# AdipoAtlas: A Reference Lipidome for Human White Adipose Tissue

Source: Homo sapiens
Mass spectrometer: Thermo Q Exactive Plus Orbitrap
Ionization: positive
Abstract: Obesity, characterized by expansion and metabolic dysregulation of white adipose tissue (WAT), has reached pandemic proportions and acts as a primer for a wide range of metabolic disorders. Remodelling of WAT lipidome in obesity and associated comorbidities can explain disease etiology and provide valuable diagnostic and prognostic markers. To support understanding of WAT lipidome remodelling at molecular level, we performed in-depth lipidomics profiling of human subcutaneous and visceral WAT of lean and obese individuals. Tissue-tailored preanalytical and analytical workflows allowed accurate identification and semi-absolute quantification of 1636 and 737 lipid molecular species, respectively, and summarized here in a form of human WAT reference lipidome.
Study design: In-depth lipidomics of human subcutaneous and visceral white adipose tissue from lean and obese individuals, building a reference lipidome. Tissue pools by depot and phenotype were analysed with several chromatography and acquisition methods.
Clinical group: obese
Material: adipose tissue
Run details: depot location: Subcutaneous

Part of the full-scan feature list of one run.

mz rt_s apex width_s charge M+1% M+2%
159.011 1947 2.3e6 4 - - -
144.982 1949 1.3e7 11 - - -
226.951 1949 4.5e6 7 - - -
158.027 1952 2.9e7 13 - - -
103.956 1952 3.4e6 11 - - -
159.011 1953 2.2e6 8 - - -
214.085 1954 2.1e6 6 - - -
159.030 1954 2.1e6 17 - - -
141.000 1955 8.9e6 7 - - -
226.951 1957 4.6e6 5 - - -
214.084 1957 2.3e6 5 - - -
146.980 1958 5.7e6 11 - - -
103.956 1958 3.0e6 3 - - -
214.084 1960 2.7e6 13 - - -
144.982 1961 1.2e7 13 - - -
226.951 1961 4.2e6 4 - - -
146.980 1962 5.8e6 4 - - -
159.011 1962 2.3e6 2 - - -
141.000 1962 8.7e6 3 - - -
141.000 1965 8.5e6 3 - - -
149.023 1965 3.4e6 29 - - -
177.055 1965 2.1e6 24 - - -
226.951 1966 4.6e6 7 - - -
159.011 1967 2.4e6 6 - - -
144.982 1968 1.2e7 5 - - -
141.000 1968 9.1e6 13 - - -
146.980 1968 5.7e6 7 - - -
1189.087 1968 2.4e6 23 - - -
159.011 1969 2.2e6 4 - - -
1194.042 1971 4.0e6 25 - - -
214.085 1971 2.7e6 14 - - -
214.095 1973 2.5e6 34 - - -
158.027 1974 2.8e7 4 - - -
146.980 1974 5.8e6 6 - - -
1195.045 1974 2.9e6 26 - - -
226.951 1975 4.6e6 32 - - -
158.027 1978 2.9e7 4 - - -
177.055 1979 2.2e6 5 - - -
159.011 1980 2.3e6 4 - - -
103.956 1981 3.2e6 8 - - -
146.980 1981 5.8e6 8 - - -
149.023 1981 3.2e6 3 - - -
212.074 1981 2.5e6 131 - - -
214.084 1981 2.4e6 4 - - -
158.027 1985 2.9e7 6 - - -
141.000 1987 8.6e6 6 - - -
214.084 1987 2.5e6 15 - - -
158.027 1987 2.9e7 3 1 6 -
214.085 1987 2.5e6 7 - - -
146.980 1988 5.9e6 6 - - -
144.982 1988 1.3e7 18 - - -
159.011 1990 2.4e6 4 - - -
144.982 1992 1.3e7 4 - - -
100.076 1993 4.6e6 13 - - -
159.011 1994 2.2e6 3 - - -
144.982 1994 1.3e7 7 - - -
149.023 1994 3.4e6 13 - - -
214.084 1994 2.5e6 10 - - -
177.055 1994 2.2e6 20 - - -
103.956 1996 3.3e6 6 - - -
141.000 1996 8.9e6 12 - - -
214.095 1997 2.1e6 23 - - -
158.027 1997 2.7e7 3 - - -
144.982 2001 1.4e7 19 - - -
146.980 2001 6.3e6 21 - - -
103.956 2001 3.6e6 8 - - -
100.076 2002 4.4e6 5 - - -
100.076 2006 4.5e6 4 - - -
214.084 2006 2.5e6 14 - - -
199.189 2006 2.0e6 3 - - -
177.055 2006 2.2e6 11 - - -
158.027 2007 2.9e7 16 - - -
141.000 2007 9.0e6 10 - - -
159.011 2008 2.6e6 16 - - -
100.076 2008 4.4e6 3 - - -
214.095 2009 2.4e6 11 - - -
149.023 2010 3.0e6 2 - - -
100.076 2015 4.3e6 10 - - -
226.952 2016 4.6e6 15 - - -
149.023 2016 3.4e6 10 - - -
214.095 2016 2.1e6 8 - - -
217.089 2016 2.1e6 194 1 6 -
159.030 2016 2.1e6 6 - - -
177.055 2017 2.1e6 7 - - -
146.980 2017 6.1e6 5 - - -
158.027 2018 2.9e7 3 - - -
103.956 2018 3.4e6 5 - - -
214.084 2018 2.8e6 17 - - -
144.982 2019 1.4e7 8 - - -
226.951 2019 4.4e6 5 - - -
159.011 2019 2.6e6 6 - - -
214.084 2019 2.5e6 11 - - -
159.011 2022 2.4e6 18 - - -
146.980 2022 6.1e6 10 - - -
149.023 2022 3.4e6 7 - - -
214.095 2023 2.3e6 6 - - -
226.951 2023 4.4e6 3 - - -
141.000 2024 8.3e6 5 - - -
158.027 2024 2.7e7 4 1 7 5
100.076 2025 4.5e6 3 - - -
177.055 2025 2.3e6 10 - - -
226.952 2027 4.4e6 24 - - -
214.095 2027 2.1e6 7 1 12 5
100.076 2027 4.6e6 6 - - -
214.084 2029 2.3e6 9 - - -
144.982 2030 1.4e7 4 - - -
146.980 2030 6.4e6 6 - - -
158.027 2031 2.8e7 6 1 7 -
103.956 2031 3.6e6 11 - - -
141.000 2031 8.8e6 8 - - -
103.956 2033 3.3e6 2 - - -
100.076 2034 4.4e6 6 - - -
177.055 2034 2.1e6 6 - - -
144.982 2034 1.3e7 3 - - -
100.076 2035 4.2e6 2 - - -
149.023 2035 3.6e6 3 - - -
214.095 2035 2.2e6 15 1 10 -
144.982 2036 1.3e7 5 - - -
158.027 2037 2.8e7 5 - - -
141.000 2037 8.4e6 10 - - -
100.076 2037 4.2e6 3 - - -
214.084 2037 2.4e6 15 - - -
177.055 2039 2.1e6 5 - - -
100.076 2041 4.6e6 8 - - -
158.027 2041 2.9e7 7 - - -
144.982 2043 1.4e7 7 - - -
146.980 2043 6.4e6 10 - - -
146.980 2046 5.9e6 3 - - -
214.095 2046 2.0e6 16 - - -
103.956 2046 3.2e6 4 1 3 -
158.027 2047 2.5e7 3 - - -
214.085 2049 2.4e6 12 - - -
103.956 2050 3.5e6 12 - - -
144.982 2051 1.4e7 5 - - -
226.951 2051 4.7e6 7 - - -
146.980 2052 6.4e6 4 - - -
159.011 2054 2.5e6 6 - - -
146.980 2055 6.3e6 2 - - -
158.027 2056 2.7e7 5 - - -
145.017 2057 2.0e6 31 - - -
214.095 2060 2.2e6 13 - - -
103.956 2061 3.4e6 3 - - -
146.980 2062 6.3e6 2 - - -
149.023 2062 3.4e6 10 - - -
144.982 2063 1.4e7 15 - - -
141.000 2065 8.7e6 21 - - -
226.951 2066 4.6e6 10 - - -
158.027 2066 2.8e7 5 1 7 -
214.095 2067 2.3e6 14 - - -
212.074 2068 2.6e6 470 - - -
103.956 2068 3.6e6 3 - - -
158.027 2069 2.7e7 5 - - -
159.011 2069 2.0e6 2 - - -
146.980 2070 6.4e6 4 - - -
103.956 2070 3.4e6 2 - - -
144.982 2070 1.4e7 6 - - -
159.011 2071 2.3e6 4 - - -
146.980 2072 6.5e6 3 - - -
158.027 2073 2.7e7 5 - - -
226.951 2073 4.5e6 8 - - -
159.011 2074 2.1e6 6 - - -
141.000 2075 8.9e6 7 - - -
146.980 2075 6.4e6 3 - - -
100.076 2075 4.7e6 33 - - -
103.956 2075 3.4e6 5 - - -
214.084 2077 2.5e6 35 - - -
279.159 2077 2.0e6 1191 - - -
141.000 2078 8.4e6 9 - - -
144.982 2079 1.5e7 7 - - -
146.980 2079 6.4e6 10 - - -
103.956 2079 3.5e6 2 - - -
214.084 2082 2.4e6 9 - - -
103.956 2082 3.5e6 4 - - -
177.055 2082 2.1e6 45 - - -
149.023 2084 3.3e6 9 - - -
159.011 2084 2.6e6 9 - - -
226.951 2085 4.4e6 3 - - -
144.982 2087 1.4e7 10 - - -
146.980 2087 6.8e6 5 - - -
103.956 2087 3.5e6 6 - - -
145.017 2088 2.1e6 37 - - -
226.951 2089 4.4e6 7 - - -
158.027 2089 2.8e7 9 - - -
100.076 2090 4.2e6 4 - - -
214.095 2090 2.8e6 32 - - -
158.027 2093 2.7e7 4 - - -
146.980 2093 6.5e6 6 - - -
177.055 2094 2.3e6 32 - - -
214.084 2095 2.4e6 13 - - -
226.951 2097 4.3e6 9 - - -
159.011 2097 2.8e6 11 - - -
214.094 2098 2.3e6 6 - - -
146.980 2098 6.7e6 6 1 6 -
144.982 2099 1.4e7 5 - - -
103.956 2101 3.7e6 10 - - -
214.084 2101 2.3e6 9 - - -
159.011 2101 2.1e6 6 - - -
149.023 2102 3.5e6 18 - - -
141.000 2102 8.7e6 10 - - -
144.982 2104 1.4e7 13 - - -
